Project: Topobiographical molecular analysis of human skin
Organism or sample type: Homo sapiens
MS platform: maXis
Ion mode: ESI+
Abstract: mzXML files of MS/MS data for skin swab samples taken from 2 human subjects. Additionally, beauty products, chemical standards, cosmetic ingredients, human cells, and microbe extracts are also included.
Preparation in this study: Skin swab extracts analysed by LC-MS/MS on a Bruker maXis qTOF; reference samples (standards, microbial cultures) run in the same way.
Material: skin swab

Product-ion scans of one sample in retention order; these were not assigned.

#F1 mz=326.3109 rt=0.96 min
105.084, 6
107.083, 7
111.063, 6
111.078, 6
133.084, 7
137.132, 10
139.116, 11
152.060, 6
155.185, 7
157.090, 7
177.160, 11
201.187, 7
209.188, 6
229.082, 7
249.264, 9
261.241, 6
267.269, 12
285.278, 100
286.280, 30
303.284, 29
304.288, 7
309.169, 6

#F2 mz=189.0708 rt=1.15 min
90.040, 5
101.039, 5
101.937, 4
105.070, 5
105.938, 4
115.053, 33
117.055, 20
118.046, 6
118.064, 26
119.066, 5
119.970, 5
140.046, 7
142.065, 14
143.071, 11
144.045, 7
144.078, 17
145.083, 5
146.059, 100
147.062, 14
161.082, 5
170.059, 10
189.071, 15

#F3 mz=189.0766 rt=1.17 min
91.053, 9
95.081, 5
107.054, 4
115.053, 21
117.056, 8
118.064, 32
118.936, 5
128.048, 5
141.055, 8
142.064, 17
143.070, 17
144.078, 18
145.066, 4
145.877, 5
146.059, 100
147.060, 19
148.056, 4
161.082, 5
162.050, 5
163.937, 6
167.975, 5
170.059, 9

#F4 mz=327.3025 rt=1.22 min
95.083, 23
103.074, 8
109.099, 7
111.120, 11
141.169, 9
153.133, 8
153.165, 9
167.139, 8
187.169, 11
188.173, 8
193.155, 8
209.995, 8
215.198, 7
267.268, 29
268.272, 7
285.277, 100
286.281, 22
287.285, 5
303.290, 14
304.291, 5
307.186, 9

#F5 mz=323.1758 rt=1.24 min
95.081, 7
97.104, 7
109.106, 10
113.020, 6
123.116, 12
125.093, 10
125.128, 6
127.147, 6
135.112, 9
153.124, 5
177.086, 6
209.201, 6
213.186, 8
219.192, 7
233.214, 6
235.177, 6
246.060, 6
249.251, 9
267.266, 12
285.279, 100
303.288, 16
306.146, 7

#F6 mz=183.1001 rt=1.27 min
95.973, 5
97.967, 12
110.066, 5
113.967, 4
116.968, 9
123.043, 5
125.062, 5
137.049, 5
141.053, 5
141.086, 5
141.957, 22
159.973, 7
165.087, 7
166.091, 5
172.909, 6
173.048, 7
181.077, 4
183.098, 100

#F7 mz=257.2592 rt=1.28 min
101.057, 79
103.072, 69
105.031, 76
109.102, 79
117.097, 65
139.112, 69
141.088, 69
149.132, 72
160.137, 72
160.840, 79
174.158, 83
177.165, 76
182.129, 72
187.165, 65
199.074, 65
203.937, 86
209.111, 65
212.181, 65
219.213, 72
220.203, 69
252.927, 100
255.242, 69

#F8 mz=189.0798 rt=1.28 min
89.040, 7
91.052, 5
109.065, 5
115.052, 39
116.050, 9
117.055, 15
118.065, 19
121.085, 8
129.071, 5
132.082, 6
137.056, 5
139.976, 5
141.060, 5
142.064, 9
143.072, 13
144.082, 19
145.956, 4
146.059, 100
147.062, 12
168.976, 6
170.059, 9
181.025, 5

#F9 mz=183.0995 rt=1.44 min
97.968, 41
113.969, 6
124.065, 7
125.100, 7
135.080, 7
139.044, 9
141.955, 6
141.978, 7
156.075, 7
159.965, 6
161.052, 8
165.088, 9
175.971, 7
181.082, 18
181.136, 7
183.097, 100

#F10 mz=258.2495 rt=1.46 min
105.035, 29
106.075, 19
115.953, 16
117.090, 17
121.098, 17
122.100, 17
125.093, 20
130.049, 17
132.101, 37
136.033, 24
138.985, 17
139.112, 25
146.024, 20
189.123, 17
197.007, 18
200.094, 17
201.175, 19
220.226, 21
229.956, 17
255.237, 18
256.239, 21
258.246, 100

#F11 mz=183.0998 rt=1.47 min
95.050, 6
97.967, 26
99.970, 6
100.076, 7
109.097, 7
113.963, 6
115.964, 7
121.110, 9
136.082, 5
137.064, 9
137.092, 8
139.107, 6
141.959, 7
142.962, 8
143.062, 8
155.064, 12
159.968, 7
161.913, 7
165.089, 15
181.077, 12
181.152, 5
183.098, 100

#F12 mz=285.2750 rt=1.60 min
101.058, 15
103.075, 20
115.075, 15
121.102, 12
123.117, 10
125.094, 17
135.116, 11
139.108, 13
145.124, 9
149.131, 10
163.153, 11
173.154, 15
177.165, 11
187.168, 11
191.177, 9
201.182, 17
215.198, 11
243.232, 22
247.240, 11
266.250, 10
268.264, 10
285.278, 100
